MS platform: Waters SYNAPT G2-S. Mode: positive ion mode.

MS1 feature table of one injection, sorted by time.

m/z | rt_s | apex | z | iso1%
50.926 | 1828 | 7.8e2 | - | -
56.669 | 1828 | 6.4e2 | - | -
50.974 | 1828 | 6.1e2 | - | -
56.644 | 1828 | 6.1e2 | - | -
50.896 | 1828 | 5.8e2 | - | -
50.753 | 1828 | 5.5e2 | - | -
50.960 | 1828 | 5.4e2 | - | -
56.765 | 1828 | 5.3e2 | - | -
50.747 | 1828 | 4.8e2 | - | -
50.774 | 1828 | 4.5e2 | - | -
51.108 | 1828 | 4.5e2 | - | -
51.007 | 1828 | 4.3e2 | - | -
594.237 | 1828 | 4.2e2 | - | -
50.809 | 1829 | 9.2e2 | - | -
50.837 | 1829 | 6.8e2 | - | -
50.851 | 1829 | 5.9e2 | - | -
56.795 | 1829 | 5.3e2 | - | -
50.899 | 1829 | 9.2e2 | - | -
50.918 | 1829 | 8.5e2 | - | -
832.268 | 1829 | 7.2e2 | - | -
1008.349 | 1829 | 7.0e2 | - | -
50.816 | 1829 | 6.9e2 | - | -
56.681 | 1829 | 6.3e2 | - | -
50.967 | 1829 | 5.8e2 | - | -
50.929 | 1829 | 5.3e2 | - | -
56.817 | 1829 | 4.7e2 | - | -
1107.354 | 1829 | 4.5e2 | - | -
613.180 | 1829 | 4.5e2 | - | -
50.881 | 1829 | 9.0e2 | - | -
50.800 | 1829 | 9.0e2 | - | -
671.432 | 1829 | 7.8e2 | - | -
56.708 | 1829 | 7.5e2 | - | -
50.893 | 1829 | 7.4e2 | - | -
56.663 | 1829 | 7.3e2 | - | -
56.674 | 1829 | 6.7e2 | - | -
1049.373 | 1829 | 6.5e2 | - | -
50.914 | 1829 | 6.5e2 | - | -
1104.530 | 1829 | 6.5e2 | - | -
56.729 | 1829 | 6.1e2 | - | -
56.786 | 1829 | 6.0e2 | - | -
56.698 | 1829 | 5.6e2 | - | -
50.878 | 1829 | 5.4e2 | - | -
56.759 | 1829 | 5.3e2 | - | -
56.635 | 1829 | 5.3e2 | - | -
50.931 | 1829 | 5.3e2 | - | -
50.922 | 1829 | 5.2e2 | - | -
819.414 | 1829 | 5.1e2 | - | -
50.986 | 1829 | 4.9e2 | - | -
894.413 | 1829 | 4.9e2 | - | -
50.848 | 1829 | 1.0e3 | - | -
50.833 | 1829 | 9.4e2 | - | -
56.717 | 1829 | 6.8e2 | - | -
56.746 | 1829 | 6.4e2 | - | -
50.934 | 1829 | 6.3e2 | - | -
50.938 | 1829 | 5.8e2 | - | -
1179.867 | 1829 | 5.7e2 | - | -
56.649 | 1829 | 5.6e2 | - | -
56.820 | 1829 | 5.4e2 | - | -
56.618 | 1829 | 5.3e2 | - | -
56.963 | 1829 | 4.6e2 | - | -
51.025 | 1829 | 4.4e2 | - | -
947.378 | 1830 | 1.0e3 | - | -
56.773 | 1830 | 5.4e2 | - | -
56.737 | 1830 | 4.8e2 | - | -
56.827 | 1830 | 4.3e2 | - | -
345.972 | 1830 | 4.2e2 | - | -
56.694 | 1831 | 8.0e2 | - | -
56.712 | 1831 | 7.9e2 | - | -
56.750 | 1831 | 7.0e2 | - | -
56.677 | 1831 | 5.3e2 | - | -
532.409 | 1831 | 5.1e2 | - | -
56.852 | 1831 | 4.8e2 | - | -
1128.387 | 1831 | 4.3e2 | - | -
375.181 | 1832 | 6.6e2 | - | -
447.347 | 1832 | 5.5e2 | - | -
902.279 | 1832 | 5.3e2 | 1 | 88
106.729 | 1832 | 5.0e2 | - | -
56.700 | 1832 | 4.6e2 | - | -
750.370 | 1832 | 1.0e3 | - | -
951.384 | 1832 | 8.2e2 | - | -
56.684 | 1832 | 8.0e2 | - | -
56.803 | 1832 | 6.8e2 | - | -
792.391 | 1832 | 6.6e2 | - | -
56.724 | 1832 | 6.5e2 | - | -
1070.320 | 1832 | 5.9e2 | - | -
56.639 | 1832 | 4.9e2 | - | -
441.297 | 1832 | 4.8e2 | - | -
56.720 | 1832 | 4.3e2 | - | -
529.390 | 1832 | 9.3e2 | - | -
106.675 | 1832 | 6.8e2 | - | -
106.796 | 1832 | 5.5e2 | - | -
106.662 | 1832 | 5.4e2 | - | -
56.755 | 1832 | 5.2e2 | - | -
56.652 | 1832 | 5.2e2 | - | -
106.945 | 1832 | 5.1e2 | - | -
106.911 | 1832 | 4.8e2 | - | -
106.738 | 1832 | 4.8e2 | - | -
56.791 | 1832 | 4.7e2 | - | -
1128.257 | 1832 | 4.4e2 | - | -
970.478 | 1832 | 7.8e2 | - | -
988.429 | 1832 | 6.2e2 | - | -
106.775 | 1832 | 5.1e2 | - | -
56.704 | 1832 | 4.6e2 | - | -
56.808 | 1832 | 4.5e2 | - | -
1174.090 | 1833 | 8.6e2 | - | -
106.819 | 1833 | 4.7e2 | - | -
1174.233 | 1834 | 9.5e2 | - | -
106.719 | 1834 | 7.7e2 | - | -
106.746 | 1834 | 5.9e2 | - | -
106.773 | 1834 | 8.2e2 | - | -
106.800 | 1834 | 7.9e2 | - | -
831.281 | 1834 | 6.4e2 | - | -
813.301 | 1834 | 5.1e2 | - | -
1194.036 | 1834 | 4.7e2 | - | -
948.390 | 1835 | 7.0e2 | - | -
1007.348 | 1835 | 7.0e2 | - | -
54.625 | 1835 | 6.0e2 | - | -
1173.526 | 1835 | 5.7e2 | - | -
56.734 | 1835 | 5.4e2 | - | -
106.606 | 1835 | 4.9e2 | - | -
106.828 | 1835 | 4.5e2 | - | -
851.370 | 1835 | 8.8e2 | - | -
928.461 | 1835 | 6.8e2 | - | -
106.846 | 1835 | 6.2e2 | - | -
106.808 | 1835 | 6.2e2 | - | -
54.497 | 1835 | 5.3e2 | - | -
106.678 | 1835 | 5.1e2 | - | -
762.386 | 1835 | 4.9e2 | - | -
459.475 | 1835 | 4.3e2 | - | -
106.902 | 1835 | 4.2e2 | - | -
106.666 | 1835 | 7.0e2 | - | -
106.785 | 1835 | 6.6e2 | - | -
106.814 | 1835 | 6.4e2 | - | -
106.670 | 1835 | 6.0e2 | - | -
106.866 | 1835 | 4.7e2 | - | -
106.762 | 1835 | 4.3e2 | - | -
947.384 | 1836 | 6.3e2 | - | -
106.895 | 1836 | 6.3e2 | - | -
771.288 | 1836 | 5.2e2 | - | -
516.415 | 1836 | 4.8e2 | - | -
1177.091 | 1836 | 4.7e2 | - | -
54.666 | 1836 | 4.6e2 | - | -
106.836 | 1836 | 4.5e2 | - | -
102.091 | 1836 | 4.2e2 | - | -
911.332 | 1836 | 8.8e2 | - | -
1194.861 | 1836 | 8.4e2 | - | -
54.467 | 1836 | 7.9e2 | - | -
54.596 | 1836 | 7.0e2 | - | -
106.952 | 1836 | 6.4e2 | - | -
54.460 | 1836 | 5.8e2 | - | -
891.248 | 1836 | 4.9e2 | - | -
54.453 | 1836 | 4.6e2 | - | -
894.415 | 1836 | 4.2e2 | - | -
140.002 | 1836 | 1.0e3 | - | -
1174.241 | 1836 | 9.8e2 | - | -
54.537 | 1836 | 8.0e2 | - | -
54.646 | 1836 | 7.8e2 | - | -
106.712 | 1836 | 7.4e2 | - | -
106.778 | 1836 | 7.4e2 | - | -
106.790 | 1836 | 7.3e2 | - | -
54.489 | 1836 | 7.3e2 | - | -
1195.033 | 1836 | 7.2e2 | - | -
54.557 | 1836 | 7.1e2 | - | -
54.577 | 1836 | 6.7e2 | - | -
1105.534 | 1836 | 6.2e2 | - | -
106.768 | 1836 | 5.4e2 | - | -
54.448 | 1836 | 5.2e2 | - | -
54.657 | 1836 | 5.1e2 | - | -
54.518 | 1836 | 5.0e2 | - | -
256.964 | 1836 | 4.5e2 | - | -
1069.303 | 1836 | 4.4e2 | - | -
818.414 | 1836 | 4.2e2 | - | -
54.600 | 1836 | 9.3e2 | - | -
54.504 | 1836 | 9.0e2 | - | -
54.544 | 1836 | 7.9e2 | - | -
106.734 | 1836 | 7.5e2 | - | -
54.682 | 1836 | 7.5e2 | - | -
106.752 | 1836 | 7.4e2 | - | -
54.633 | 1836 | 6.8e2 | - | -
54.445 | 1836 | 6.8e2 | - | -
54.534 | 1836 | 6.4e2 | - | -
106.859 | 1836 | 6.3e2 | - | -
952.373 | 1836 | 5.9e2 | - | -
106.723 | 1836 | 5.8e2 | - | -
54.614 | 1836 | 5.0e2 | - | -
55.422 | 1836 | 4.8e2 | - | -
106.802 | 1836 | 4.7e2 | - | -
55.464 | 1836 | 4.6e2 | - | -
106.686 | 1836 | 4.3e2 | - | -
1145.557 | 1836 | 4.2e2 | - | -
790.326 | 1836 | 4.2e2 | - | -
1194.364 | 1837 | 9.2e2 | 3 | 137
1174.528 | 1837 | 8.7e2 | - | -
54.498 | 1837 | 8.6e2 | - | -
1174.666 | 1837 | 8.2e2 | - | -
54.549 | 1837 | 8.1e2 | - | -
1173.821 | 1837 | 8.0e2 | - | -
106.841 | 1837 | 7.5e2 | - | -
54.628 | 1837 | 6.7e2 | - | -
106.915 | 1837 | 6.2e2 | - | -
